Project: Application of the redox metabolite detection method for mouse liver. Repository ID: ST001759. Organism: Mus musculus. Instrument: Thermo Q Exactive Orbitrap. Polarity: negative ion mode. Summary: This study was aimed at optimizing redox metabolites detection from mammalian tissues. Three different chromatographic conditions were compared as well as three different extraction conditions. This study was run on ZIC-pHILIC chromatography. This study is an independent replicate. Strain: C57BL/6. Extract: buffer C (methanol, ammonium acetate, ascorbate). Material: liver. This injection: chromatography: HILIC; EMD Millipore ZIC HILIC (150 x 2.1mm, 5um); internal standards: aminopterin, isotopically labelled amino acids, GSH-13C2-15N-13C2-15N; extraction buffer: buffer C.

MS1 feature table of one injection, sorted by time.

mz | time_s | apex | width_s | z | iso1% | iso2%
381.229 | 186 | 4.7e4 | 22 | - | - | -
122.033 | 186 | 4.7e4 | 27 | - | - | -
269.080 | 188 | 1.8e5 | 25 | - | - | -
154.943 | 188 | 1.4e5 | 185 | - | - | -
319.140 | 188 | 1.0e5 | 17 | - | - | -
114.936 | 188 | 7.3e4 | 12 | - | - | -
163.908 | 189 | 6.1e4 | 9 | - | - | -
245.093 | 189 | 5.8e4 | 16 | - | - | -
186.114 | 189 | 3.5e4 | 16 | - | - | -
93.019 | 189 | 3.1e4 | 10 | - | - | -
165.997 | 189 | 2.9e4 | 19 | - | - | -
165.906 | 189 | 2.2e4 | 12 | - | - | -
260.150 | 191 | 5.4e4 | 15 | - | - | -
122.038 | 191 | 2.5e4 | 7 | - | - | -
315.023 | 191 | 2.2e4 | 10 | - | - | -
125.036 | 192 | 3.0e4 | 15 | - | - | -
188.072 | 192 | 2.7e4 | 9 | - | - | -
255.365 | 192 | 2.6e4 | 4 | - | - | -
184.961 | 192 | 2.2e4 | 34 | - | - | -
208.046 | 194 | 1.1e5 | 18 | - | - | -
114.936 | 194 | 8.0e4 | 9 | - | - | -
141.019 | 194 | 3.0e4 | 37 | - | - | -
306.077 | 194 | 2.4e4 | 10 | - | - | -
270.083 | 194 | 2.4e4 | 16 | - | - | -
125.097 | 194 | 2.3e4 | 18 | - | - | -
197.155 | 194 | 2.2e4 | 18 | - | - | -
176.039 | 195 | 8.6e4 | 18 | - | - | -
131.035 | 195 | 8.4e4 | 15 | - | - | -
146.028 | 195 | 3.9e4 | 15 | - | - | -
128.939 | 195 | 3.2e4 | 41 | - | - | -
206.031 | 195 | 3.1e4 | 18 | - | - | -
125.061 | 195 | 2.5e4 | 50 | - | - | -
167.038 | 195 | 2.2e4 | 34 | - | - | -
99.009 | 197 | 1.5e5 | 21 | - | - | -
228.013 | 197 | 6.5e4 | 14 | - | - | -
396.086 | 197 | 6.3e4 | 16 | - | - | -
201.125 | 197 | 5.2e4 | 22 | - | - | -
154.015 | 197 | 2.2e4 | 57 | - | - | -
74.025 | 198 | 6.1e4 | 15 | - | - | -
112.040 | 198 | 3.8e4 | 49 | - | - | -
321.156 | 198 | 2.7e4 | 21 | - | - | -
213.514 | 198 | 2.5e4 | 12 | - | - | -
188.002 | 198 | 2.5e4 | 7 | - | - | -
894.591 | 198 | 2.5e4 | 9 | - | - | -
83.025 | 198 | 2.3e4 | 7 | - | - | -
405.197 | 200 | 3.7e4 | 15 | - | - | -
100.040 | 200 | 3.1e4 | 47 | - | - | -
229.044 | 200 | 2.2e4 | 16 | - | - | -
370.581 | 200 | 2.2e4 | 12 | - | - | -
139.077 | 201 | 3.5e4 | 25 | - | - | -
231.077 | 201 | 3.3e4 | 14 | - | - | -
221.155 | 201 | 2.2e4 | 24 | - | - | -
122.036 | 201 | 2.2e4 | 29 | - | - | -
248.079 | 203 | 2.0e5 | 15 | - | - | -
124.991 | 203 | 7.3e4 | 13 | - | - | -
213.012 | 203 | 6.8e4 | 16 | - | - | -
94.993 | 203 | 3.6e4 | 43 | - | - | -
404.193 | 204 | 1.8e5 | 18 | - | - | -
151.051 | 204 | 1.1e5 | 15 | - | - | -
135.051 | 204 | 5.5e4 | 18 | - | - | -
243.115 | 204 | 3.0e4 | 9 | - | - | -
133.066 | 204 | 2.9e4 | 24 | - | - | -
166.023 | 204 | 2.6e4 | 39 | - | - | -
277.217 | 204 | 2.4e4 | 6 | - | - | -
109.041 | 204 | 2.2e4 | 11 | - | - | -
425.103 | 206 | 5.0e4 | 22 | - | - | -
231.135 | 206 | 4.0e4 | 26 | - | - | -
270.061 | 206 | 3.1e4 | 16 | - | - | -
165.906 | 206 | 3.0e4 | 17 | - | - | -
412.081 | 206 | 2.7e4 | 10 | - | - | -
156.943 | 206 | 2.6e4 | 15 | - | - | -
767.548 | 206 | 2.5e4 | 18 | - | - | -
94.984 | 206 | 2.3e4 | 9 | - | - | -
199.997 | 207 | 4.4e4 | 15 | - | - | -
145.014 | 207 | 3.9e4 | 41 | - | - | -
143.035 | 207 | 3.2e4 | 66 | - | - | -
167.038 | 207 | 2.7e4 | 8 | - | - | -
165.997 | 207 | 2.5e4 | 15 | - | - | -
141.056 | 207 | 2.4e4 | 9 | - | - | -
173.009 | 209 | 6.0e4 | 17 | - | - | -
105.056 | 209 | 2.6e4 | 80 | - | - | -
96.977 | 210 | 1.1e5 | 139 | - | - | -
193.035 | 210 | 7.4e4 | 17 | - | - | -
113.036 | 210 | 7.1e4 | 15 | - | - | -
173.082 | 210 | 2.7e4 | 30 | - | - | -
465.305 | 212 | 2.3e4 | 20 | - | - | -
137.036 | 212 | 1.9e5 | 18 | - | - | -
117.929 | 212 | 3.2e4 | 96 | - | - | -
146.966 | 213 | 1.8e5 | 87 | - | - | -
142.051 | 213 | 1.3e5 | 18 | - | - | -
229.058 | 213 | 1.2e5 | 14 | 1 | 12 | -
251.104 | 213 | 4.8e4 | 26 | - | - | -
93.019 | 213 | 3.4e4 | 17 | - | - | -
194.949 | 213 | 3.4e4 | 50 | - | - | -
168.999 | 213 | 2.7e4 | 20 | - | - | -
191.083 | 213 | 2.4e4 | 11 | - | - | -
153.092 | 215 | 3.4e4 | 47 | - | - | -
221.182 | 215 | 2.8e4 | 8 | - | - | -
211.134 | 215 | 2.2e4 | 21 | - | - | -
335.135 | 216 | 1.4e5 | 24 | 1 | 19 | -
